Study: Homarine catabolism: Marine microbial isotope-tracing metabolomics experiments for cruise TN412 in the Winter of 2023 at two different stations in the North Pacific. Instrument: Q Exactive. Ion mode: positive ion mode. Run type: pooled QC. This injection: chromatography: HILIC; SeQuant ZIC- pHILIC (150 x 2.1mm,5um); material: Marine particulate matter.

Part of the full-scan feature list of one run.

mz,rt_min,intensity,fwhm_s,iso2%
105.045,11.55,2.4e4,9,-
203.956,11.57,4.7e4,10,-
216.123,11.57,2.7e4,10,-
230.917,11.57,2.6e4,24,-
334.944,11.57,2.3e4,31,-
81.045,11.58,8.0e4,57,-
202.108,11.58,4.0e4,12,-
242.115,11.58,4.0e4,8,-
302.074,11.58,3.0e4,9,-
104.107,11.60,9.8e4,13,-
91.095,11.60,4.4e4,19,-
282.030,11.60,2.5e4,28,-
124.051,11.60,2.4e4,76,-
259.107,11.60,2.4e4,10,-
234.918,11.61,1.8e5,14,-
87.092,11.61,1.8e5,3,-
168.946,11.61,1.4e5,14,-
292.876,11.61,8.3e4,5,-
186.912,11.61,6.4e4,4,-
76.076,11.61,6.0e4,4,-
226.905,11.61,5.1e4,3,-
114.066,11.61,4.6e4,6,-
220.118,11.61,4.5e4,12,-
230.096,11.61,4.5e4,12,-
113.071,11.61,3.6e4,7,-
120.941,11.61,3.6e4,14,-
138.066,11.61,3.5e4,8,-
91.051,11.61,3.4e4,8,-
128.082,11.61,3.1e4,23,-
99.092,11.61,2.5e4,16,-
111.092,11.63,1.2e5,4,-
117.102,11.63,9.1e4,5,-
117.066,11.63,9.0e4,4,-
274.910,11.63,7.7e4,10,-
97.076,11.63,7.6e4,6,-
101.071,11.63,7.5e4,4,-
103.087,11.63,6.0e4,5,-
131.082,11.63,4.6e4,6,-
140.082,11.63,4.2e4,4,-
109.076,11.63,4.1e4,7,-
136.062,11.63,3.6e4,33,-
178.059,11.63,3.1e4,18,-
193.134,11.63,3.1e4,36,-
160.097,11.63,3.0e4,6,-
171.138,11.63,2.9e4,17,-
116.082,11.63,2.7e4,8,-
134.019,11.64,6.8e4,9,-
340.036,11.64,6.1e4,8,-
133.074,11.64,4.4e4,9,-
94.063,11.64,4.0e4,7,-
93.045,11.64,4.0e4,22,-
141.955,11.64,3.3e4,9,-
276.895,11.64,3.0e4,23,-
93.066,11.64,2.9e4,9,-
67.042,11.64,2.5e4,35,-
91.055,11.66,1.1e5,12,-
353.936,11.66,6.7e4,59,-
157.074,11.66,3.3e4,19,-
338.051,11.66,3.2e4,8,-
294.952,11.67,2.0e5,212,-
261.121,11.67,7.6e4,22,-
218.139,11.67,6.9e4,10,-
241.155,11.67,5.1e4,206,-
240.918,11.67,4.3e4,21,-
132.066,11.67,4.2e4,15,-
202.034,11.67,3.3e4,10,-
203.053,11.69,2.2e5,21,-
140.959,11.69,9.8e4,34,-
105.074,11.69,8.8e4,67,-
162.076,11.69,8.3e4,10,-
180.052,11.69,5.4e4,14,-
336.087,11.69,5.2e4,8,-
452.881,11.69,4.6e4,18,-
145.134,11.69,3.3e4,22,-
383.218,11.69,2.6e4,72,-
532.439,11.69,2.4e4,30,-
278.903,11.71,1.2e5,13,-
105.044,11.71,2.4e4,7,-
218.936,11.72,9.0e4,19,-
159.077,11.72,6.3e4,9,-
148.043,11.72,5.4e4,9,-
316.188,11.72,4.5e4,29,-
336.862,11.72,2.5e4,23,-
129.066,11.74,7.2e4,13,-
279.903,11.74,2.5e4,13,-
86.061,11.75,1.9e5,62,-
356.881,11.75,4.7e4,11,-
134.081,11.75,3.9e4,12,-
227.945,11.75,2.5e4,11,-
152.029,11.77,1.5e5,13,-
148.004,11.77,1.3e5,11,-
300.885,11.77,4.7e4,17,-
131.034,11.77,3.2e4,7,-
188.092,11.77,3.1e4,13,-
378.862,11.77,2.8e4,10,-
290.135,11.77,2.5e4,8,-
222.113,11.77,2.4e4,42,-
132.043,11.77,2.4e4,8,-
311.945,11.77,2.4e4,8,-
250.111,11.78,3.7e4,12,-
